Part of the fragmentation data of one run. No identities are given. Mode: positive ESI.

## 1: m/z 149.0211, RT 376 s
MZ	I(rel) (%)
93.205	4.1
149.023	100.0

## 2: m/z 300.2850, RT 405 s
MZ	I(rel) (%)
140.125	12.2
171.008	5.4
181.159	9.4
187.129	10.9
205.119	7.6
217.087	11.1
239.139	11.1
245.229	6.7
258.248	12.4
261.150	6.3
264.242	6.3
278.115	6.5
281.245	9.6
285.002	6.7
285.030	8.0
300.288	100.0

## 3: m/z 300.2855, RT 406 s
MZ	I(rel) (%)
120.985	7.0
157.090	6.8
187.173	6.6
202.937	7.2
239.088	5.8
241.135	5.9
241.224	11.3
256.988	5.2
258.248	1.5
259.012	4.8
263.868	2.3
277.095	3.2
282.186	5.7
283.257	4.7
284.263	5.8
286.005	8.4
297.878	5.1
300.287	100.0

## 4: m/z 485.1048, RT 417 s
MZ	I(rel) (%)
223.066	72.7
224.097	86.3
228.029	83.3
230.128	54.5
239.095	50.0
239.120	54.5
245.079	56.0
265.178	98.5
267.117	89.4
269.007	86.3
269.103	78.8
279.108	66.6
281.134	53.0
283.157	63.6
301.084	54.5
322.065	66.6
325.277	98.5
343.055	69.7
355.067	62.1
447.060	68.2
448.115	100.0
483.036	51.5

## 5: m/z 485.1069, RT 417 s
MZ	I(rel) (%)
163.031	1.6
183.058	2.3
225.062	5.2
250.186	2.4
265.088	2.4
277.105	1.7
277.221	2.7
297.093	1.7
298.082	1.5
299.070	1.5
302.061	2.1
304.052	1.4
345.195	2.2
357.077	1.0
373.102	1.5
422.157	2.2
439.267	2.1
441.283	0.9
451.038	1.8
479.776	1.2
479.998	0.6
485.111	100.0

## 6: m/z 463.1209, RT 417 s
MZ	I(rel) (%)
149.045	7.9
223.065	100.0
224.067	17.7
225.045	24.7
226.043	21.9
248.982	13.4
267.000	34.1
277.141	8.9
281.048	15.5
282.043	12.2
285.021	18.8
297.087	62.3
298.080	19.4
299.029	14.5
299.061	60.1
300.060	24.3
355.072	31.2
356.073	13.6
360.022	13.7
371.099	20.0
372.112	15.9
426.989	8.3

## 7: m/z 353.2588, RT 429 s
MZ	I(rel) (%)
75.025	8.8
95.015	7.0
103.062	7.9
111.058	9.1
117.074	3.6
123.079	10.7
125.022	5.6
175.113	9.0
187.072	5.9
195.097	7.4
266.300	8.5
275.244	8.7
295.155	3.7
313.291	13.5
314.293	17.2
331.305	100.0
332.292	4.3
332.315	11.3
334.298	5.6
337.275	10.8
349.312	7.4
351.222	11.0

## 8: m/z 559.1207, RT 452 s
MZ	I(rel) (%)
225.071	3.8
225.882	2.3
235.055	2.1
262.168	1.7
267.001	1.9
270.945	2.2
271.985	1.9
297.085	2.7
299.068	3.4
301.216	2.5
310.178	1.7
355.091	2.2
356.082	2.2
357.083	1.6
358.064	1.8
371.084	1.8
373.097	7.5
374.099	2.5
375.081	3.0
375.101	2.6
556.263	1.6
559.129	100.0

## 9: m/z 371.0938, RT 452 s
MZ	I(rel) (%)
91.055	16.9
137.131	18.2
147.072	9.9
240.939	12.6
250.968	10.4
266.998	21.8
269.972	16.7
283.033	9.7
285.012	99.5
286.010	18.4
288.013	10.7
290.018	16.5
291.179	15.7
293.207	10.2
300.060	12.3
314.182	10.4
332.182	11.6
341.038	12.8
355.035	35.6
355.068	100.0
356.064	37.5
357.065	22.3

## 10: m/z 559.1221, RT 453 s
MZ	I(rel) (%)
107.959	0.9
116.082	0.8
208.035	0.7
223.066	1.9
224.064	1.1
225.061	1.0
268.125	0.8
269.139	0.8
283.055	0.8
285.990	0.9
296.049	0.7
297.072	0.7
298.076	0.8
299.055	1.8
371.099	2.1
372.097	1.8
373.100	6.5
374.093	1.2
375.096	0.9
376.092	0.7
506.123	0.8
559.129	100.0

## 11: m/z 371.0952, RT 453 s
MZ	I(rel) (%)
250.960	11.4
267.003	5.1
268.978	7.9
270.969	3.4
278.978	4.3
279.975	4.4
285.012	35.3
286.010	14.1
299.063	20.8
300.056	3.8
301.045	3.7
303.030	4.7
304.022	6.5
324.087	3.7
351.131	3.2
355.000	3.8
355.071	100.0
356.021	4.9
356.072	23.0
357.073	12.8
369.185	5.4
371.095	21.3

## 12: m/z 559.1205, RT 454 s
MZ	I(rel) (%)
197.069	32.4
223.050	43.5
224.031	39.4
225.050	52.3
225.076	34.7
282.046	53.6
297.081	31.8
300.069	40.0
300.921	31.8
337.098	36.5
353.202	34.1
356.070	52.9
357.055	52.3
358.037	32.9
358.071	65.3
371.112	42.9
372.100	31.8
373.103	100.0
374.103	77.7
405.183	32.9
457.062	44.7
557.307	35.3

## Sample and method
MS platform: maXis
Preparation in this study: Mouse samples and SA113 culture extracts (EtOAc/CHCl3 or MeOH) analysed by LC-MS on a maXis qTOF instrument.
Study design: Mice with atopic dermatitis model samples grouped G1 to G4 were analysed by LC-MS, alongside cultures of Staphylococcus aureus SA113 extracted with different solvents. Blanks and a standard mix were run for quality control.
Run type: standard
Material: standard mix of six compounds
Study: Staphylococcus aureus SA113 - Mice atopic dermatitis experiments
